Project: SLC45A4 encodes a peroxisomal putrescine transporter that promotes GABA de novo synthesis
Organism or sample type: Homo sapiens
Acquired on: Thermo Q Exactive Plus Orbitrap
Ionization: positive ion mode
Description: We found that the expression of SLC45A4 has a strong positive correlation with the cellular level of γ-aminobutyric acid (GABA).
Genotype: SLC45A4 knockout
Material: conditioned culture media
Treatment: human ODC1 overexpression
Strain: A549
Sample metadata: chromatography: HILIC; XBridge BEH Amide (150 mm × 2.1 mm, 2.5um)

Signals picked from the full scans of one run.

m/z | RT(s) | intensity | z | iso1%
698.255 | 1125 | 1.5e5 | 1 | 64
272.258 | 1128 | 4.0e4 | - | -
191.164 | 1131 | 4.1e4 | - | -
182.190 | 1132 | 1.1e5 | - | -
833.241 | 1134 | 7.8e4 | - | -
257.190 | 1134 | 4.4e4 | - | -
357.096 | 1134 | 4.7e4 | - | -
250.180 | 1134 | 4.1e4 | - | -
284.295 | 1134 | 6.2e4 | - | -
834.239 | 1135 | 6.2e4 | 1 | 54
832.240 | 1137 | 9.8e4 | - | -
144.175 | 1138 | 8.2e4 | - | -
368.064 | 1138 | 4.4e4 | - | -
217.083 | 1140 | 5.3e4 | - | -
179.118 | 1142 | 5.0e4 | - | -
470.155 | 1142 | 4.3e4 | - | -
276.196 | 1142 | 4.1e4 | - | -
279.074 | 1143 | 1.5e5 | - | -
294.206 | 1143 | 1.3e5 | - | -
243.064 | 1143 | 8.1e4 | - | -
216.099 | 1144 | 4.0e4 | - | -
386.094 | 1145 | 5.3e4 | - | -
326.196 | 1145 | 4.8e4 | - | -
200.057 | 1145 | 4.6e4 | - | -
228.071 | 1146 | 6.1e4 | - | -
772.274 | 1146 | 8.6e4 | 1 | 70
774.272 | 1148 | 5.3e4 | - | -
195.113 | 1149 | 9.1e4 | - | -
238.180 | 1149 | 7.0e4 | - | -
284.185 | 1149 | 4.3e4 | - | -
203.068 | 1150 | 2.8e5 | - | -
226.055 | 1150 | 6.9e4 | - | -
256.263 | 1150 | 1.1e5 | - | -
396.128 | 1151 | 4.9e4 | - | -
386.074 | 1152 | 5.0e4 | - | -
160.062 | 1153 | 1.4e5 | - | -
237.159 | 1153 | 5.8e4 | - | -
381.117 | 1154 | 4.7e4 | - | -
302.090 | 1155 | 4.8e4 | - | -
297.104 | 1155 | 4.1e4 | - | -
385.090 | 1155 | 2.8e5 | - | -
214.036 | 1155 | 5.0e4 | - | -
210.041 | 1156 | 9.4e4 | - | -
204.102 | 1158 | 4.5e4 | - | -
241.095 | 1158 | 7.6e4 | - | -
151.123 | 1159 | 4.1e4 | - | -
195.149 | 1162 | 4.5e4 | - | -
287.100 | 1164 | 1.2e5 | - | -
240.087 | 1164 | 7.5e4 | - | -
325.212 | 1164 | 4.1e4 | - | -
186.185 | 1169 | 5.2e4 | - | -
103.087 | 1172 | 9.9e4 | - | -
226.144 | 1172 | 4.8e4 | - | -
201.073 | 1176 | 4.0e4 | - | -
158.056 | 1176 | 6.2e4 | - | -
198.062 | 1178 | 5.4e4 | - | -
221.078 | 1180 | 8.0e4 | - | -
244.264 | 1180 | 4.9e4 | - | -
172.170 | 1184 | 4.6e4 | - | -
551.632 | 1185 | 4.4e4 | - | -
138.030 | 1185 | 1.2e5 | - | -
344.207 | 1186 | 4.5e4 | - | -
550.629 | 1191 | 9.3e4 | - | -
232.066 | 1192 | 4.9e4 | - | -
250.058 | 1195 | 6.2e4 | - | -
173.078 | 1197 | 1.5e5 | - | -
103.132 | 1197 | 9.7e4 | - | -
178.134 | 1200 | 1.9e5 | - | -
309.217 | 1205 | 4.3e4 | - | -
149.084 | 1209 | 4.1e4 | - | -
116.144 | 1210 | 2.0e5 | - | -
129.077 | 1212 | 1.3e5 | - | -
143.118 | 1223 | 8.7e4 | - | -
183.161 | 1225 | 4.4e4 | - | -
102.067 | 1231 | 1.8e5 | - | -
89.116 | 1234 | 1.2e5 | - | -
158.154 | 1246 | 1.8e5 | - | -
89.054 | 1248 | 6.6e4 | - | -
93.022 | 1276 | 4.0e4 | - | -
252.171 | 1277 | 8.0e4 | - | -
116.090 | 1282 | 9.5e4 | - | -
119.126 | 1290 | 5.0e4 | - | -
721.507 | 1292 | 4.6e4 | - | -
227.187 | 1293 | 1.1e5 | - | -
236.125 | 1295 | 1.1e5 | - | -
179.035 | 1296 | 4.1e4 | - | -
255.120 | 1298 | 1.1e5 | - | -
180.109 | 1298 | 9.8e4 | - | -
117.114 | 1299 | 2.0e5 | - | -
457.304 | 1300 | 4.7e4 | - | -
254.136 | 1300 | 1.1e5 | - | -
155.087 | 1300 | 5.0e4 | - | -
153.090 | 1301 | 1.6e5 | - | -
420.279 | 1302 | 2.2e5 | 1 | 15
253.175 | 1302 | 1.4e5 | - | -
216.028 | 1302 | 7.6e4 | - | -
554.905 | 1308 | 1.1e5 | - | -
571.932 | 1308 | 5.5e4 | - | -
554.906 | 1313 | 1.8e5 | - | -
214.988 | 1317 | 5.8e4 | - | -
578.905 | 1318 | 7.9e4 | - | -
